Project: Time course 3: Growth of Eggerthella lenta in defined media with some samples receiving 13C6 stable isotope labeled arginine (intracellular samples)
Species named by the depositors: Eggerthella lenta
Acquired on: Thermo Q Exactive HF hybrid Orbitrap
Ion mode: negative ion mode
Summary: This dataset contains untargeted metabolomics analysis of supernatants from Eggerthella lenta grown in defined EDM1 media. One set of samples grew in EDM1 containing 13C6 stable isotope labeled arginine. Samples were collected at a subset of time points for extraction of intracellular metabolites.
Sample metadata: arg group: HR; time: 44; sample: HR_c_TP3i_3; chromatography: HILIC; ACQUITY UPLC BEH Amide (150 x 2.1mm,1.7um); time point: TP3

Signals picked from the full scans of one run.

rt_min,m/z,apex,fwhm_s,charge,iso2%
9.95,135.895,2.0e4,10,-,-
9.95,595.037,2.0e4,5,-,-
9.95,193.898,1.9e4,4,-,-
9.95,198.881,1.9e4,3,-,-
9.95,162.914,1.7e4,10,-,-
9.95,276.852,1.7e4,4,-,-
9.95,199.851,1.6e4,30,-,-
9.95,142.944,1.6e4,8,-,-
9.95,212.131,1.5e4,32,-,-
9.95,145.942,1.5e4,24,-,-
9.95,346.824,1.4e4,4,-,-
9.95,316.835,1.4e4,5,-,-
9.95,218.915,1.1e4,6,-,-
9.96,161.914,1.4e5,10,-,-
9.96,216.854,1.4e5,8,-,-
9.96,134.895,1.4e5,9,-,-
9.96,216.919,1.1e5,8,-,-
9.96,160.936,5.2e4,30,-,-
9.96,136.892,4.8e4,21,-,-
9.96,186.934,3.7e4,7,-,-
9.96,336.869,3.7e4,4,-,-
9.96,155.866,3.1e4,8,-,-
9.96,215.869,2.6e4,8,-,-
9.96,189.932,2.4e4,29,-,-
9.96,164.948,2.4e4,6,-,-
9.96,195.906,2.0e4,44,-,-
9.96,249.942,1.5e4,8,-,-
9.96,412.872,1.3e4,7,-,-
9.96,186.930,1.3e4,10,-,-
9.98,130.051,1.5e5,16,-,-
9.98,145.924,9.1e4,60,1,-
9.98,314.896,6.5e4,8,-,-
9.98,213.880,5.7e4,40,-,-
9.98,215.877,2.8e4,23,-,-
9.98,316.844,2.8e4,7,-,-
9.98,238.901,1.7e4,7,-,-
9.98,264.873,1.5e4,6,-,-
9.98,294.832,1.3e4,7,-,-
9.98,159.939,1.2e4,44,-,-
9.99,181.938,7.5e4,11,-,-
10.00,78.959,1.5e5,10,-,-
10.00,115.897,2.3e4,6,-,-
10.00,336.878,2.0e4,12,-,-
10.00,144.891,1.1e4,31,-,-
10.04,292.924,2.9e4,16,-,-
10.04,115.944,2.4e4,5,-,-
10.04,412.884,1.8e4,20,-,-
10.04,91.000,1.7e4,13,-,-
10.05,113.926,7.3e4,66,-,-
10.05,142.929,4.1e4,59,-,-
10.07,262.922,1.1e4,22,-,-
10.08,61.980,2.1e4,9,-,-
10.08,212.134,1.2e4,8,-,-
10.09,314.906,5.0e4,23,-,-
10.09,311.002,3.4e4,9,-,-
10.13,181.947,5.5e4,25,-,-
10.13,117.919,4.2e4,65,-,-
10.13,336.888,2.7e4,20,-,-
10.15,164.957,1.4e5,31,-,-
10.15,130.051,1.2e5,5,-,-
10.15,118.051,1.0e5,5,-,-
10.15,216.929,9.6e4,25,-,-
10.15,316.854,4.1e4,23,-,-
10.15,232.944,3.7e4,25,-,-
10.15,284.916,3.0e4,24,-,-
10.15,236.888,1.2e4,23,-,-
10.15,352.904,1.2e4,22,-,-
10.16,61.997,2.6e4,8,-,-
10.16,119.947,2.4e4,11,-,-
10.16,210.950,2.3e4,22,-,-
10.16,113.008,1.3e4,73,-,-
10.20,159.979,1.9e4,29,-,-
10.20,281.872,1.4e4,20,-,-
10.20,115.926,1.3e4,21,-,-
10.21,115.923,2.1e4,5,-,-
10.22,116.921,1.5e5,25,1,-
10.22,160.976,2.2e4,32,-,-
10.22,226.966,1.3e4,26,-,-
10.24,91.020,4.1e4,8,-,-
10.24,201.906,2.7e4,23,-,-
10.24,115.945,1.9e4,9,-,-
10.24,96.988,1.8e4,13,-,-
10.24,130.984,1.4e4,31,-,-
10.24,212.134,1.1e4,6,-,-
10.28,243.900,2.6e4,21,-,-
10.28,254.927,1.7e4,22,-,-
10.28,301.906,1.3e4,21,-,-
10.30,111.020,1.2e5,16,-,-
10.30,90.988,4.3e4,5,-,-
10.30,112.964,1.2e4,25,-,-
10.32,154.928,1.4e4,26,-,-
10.32,117.043,1.3e4,13,-,-
10.33,61.997,2.2e4,20,-,-
10.34,78.959,9.7e4,8,-,-
10.34,245.895,1.2e4,22,-,-
10.36,112.989,1.3e4,6,-,-
10.37,102.020,1.1e5,13,-,-
10.41,316.897,1.8e4,45,-,-
10.41,174.916,1.2e4,4,-,-
10.42,346.887,1.3e4,20,-,-
10.45,118.051,9.8e4,28,-,-
10.46,288.937,1.2e4,17,-,-
10.48,278.899,2.4e4,27,-,-
10.49,223.909,1.8e4,42,-,-
10.49,177.903,1.8e4,77,-,-
10.49,171.932,1.7e4,50,-,-
10.50,130.051,1.4e5,15,-,-
10.50,99.926,1.1e5,65,-,-
10.50,226.928,7.6e4,34,-,-
10.50,242.944,6.6e4,49,-,-
10.50,243.918,1.3e4,38,-,-
10.52,100.926,1.6e4,45,-,-
10.52,115.897,1.4e4,14,-,-
10.52,176.952,1.2e4,37,-,-
10.53,175.960,5.6e4,32,-,-
10.53,163.897,4.4e4,40,-,-
10.53,378.868,1.7e4,25,-,-
10.53,175.001,1.5e4,4,-,-
10.53,212.017,1.4e4,14,-,-
10.53,117.021,1.3e4,10,-,-
10.54,304.914,6.5e4,26,1,-
10.54,90.988,4.7e4,21,-,-
10.54,146.961,4.0e4,23,-,-
10.54,174.913,2.1e4,11,-,-
10.54,246.887,1.7e4,32,-,-
10.54,116.996,1.3e4,29,-,-
10.54,119.908,1.2e4,18,-,-
10.54,96.988,1.2e4,4,-,-
10.56,174.926,3.5e4,50,-,-
10.57,165.895,1.4e4,34,-,-
10.57,322.887,1.3e4,37,-,-
10.58,178.949,4.0e4,30,-,-
10.58,248.910,4.0e4,34,-,-
10.58,372.902,3.1e4,27,-,-
10.58,176.960,2.4e4,30,-,-
10.58,310.880,2.2e4,21,-,-
10.58,208.917,2.1e4,34,-,-
10.58,450.845,1.2e4,14,-,-
10.58,321.905,1.2e4,22,-,-
10.59,129.056,8.6e4,30,-,-
10.59,191.946,3.6e4,45,-,-
10.59,129.936,3.2e4,46,-,-
10.59,310.931,2.2e4,49,-,-
10.59,294.915,2.0e4,31,-,-
10.59,394.840,1.7e4,44,-,-
10.59,164.927,1.6e4,34,-,-
10.61,320.887,5.1e4,49,-,-
10.62,174.916,1.6e4,11,-,-
10.62,174.947,1.3e4,29,-,-
10.64,388.874,1.9e4,60,-,-
10.65,440.890,1.2e4,26,-,-
10.65,174.949,1.1e4,9,-,-
10.72,118.051,1.1e5,24,-,-
10.72,99.926,8.8e4,30,-,-
10.72,174.913,1.7e4,14,-,-
10.74,326.853,2.1e4,42,-,-
10.77,100.934,1.6e5,9,-,-
10.81,192.900,2.0e4,61,-,-
10.82,202.929,4.9e4,54,-,-
10.82,91.021,3.8e4,10,-,-
10.82,158.939,1.2e4,43,-,-
10.85,146.961,2.3e4,18,-,-
10.89,130.051,1.3e5,5,-,-
10.89,146.998,1.3e4,10,-,-
10.89,335.891,1.2e4,15,-,-
10.90,61.997,1.9e4,7,-,-
10.96,212.019,1.4e4,31,-,-
10.96,96.952,1.3e4,14,-,-
10.96,174.914,1.2e4,18,-,-
10.97,132.868,1.6e5,26,-,-
10.98,90.987,4.2e4,7,-,-
10.98,285.909,3.7e4,26,-,-
11.00,239.903,2.8e4,25,-,-
11.03,130.051,1.4e5,6,-,-
11.03,100.934,1.0e5,6,-,-
11.06,90.988,4.8e4,9,-,-
11.06,146.933,1.4e4,16,-,-
11.06,116.996,1.3e4,18,-,-
11.06,112.964,1.2e4,24,-,-
11.09,116.922,2.4e4,5,-,-
11.13,130.051,1.3e5,14,-,-
11.13,118.051,9.2e4,11,-,-
11.17,146.969,1.6e4,10,-,-
11.17,146.998,1.5e4,19,-,-
11.17,212.133,1.3e4,12,-,-
11.17,96.988,1.3e4,10,-,-
11.17,113.008,1.2e4,16,-,-
11.26,118.051,8.8e4,3,-,-
11.26,148.044,3.2e4,9,-,-
11.28,129.976,8.6e4,66,-,-
11.29,90.988,4.4e4,11,-,-
11.29,112.964,1.2e4,11,-,-
11.31,91.019,3.5e4,4,-,-
11.31,212.130,1.1e4,11,-,-
11.37,130.051,1.5e5,12,-,-
11.37,129.056,1.1e5,39,-,-
11.37,197.902,1.9e4,80,-,-
11.39,146.933,1.8e4,24,-,-
11.39,112.964,1.3e4,26,-,-
11.39,96.952,1.1e4,32,-,-
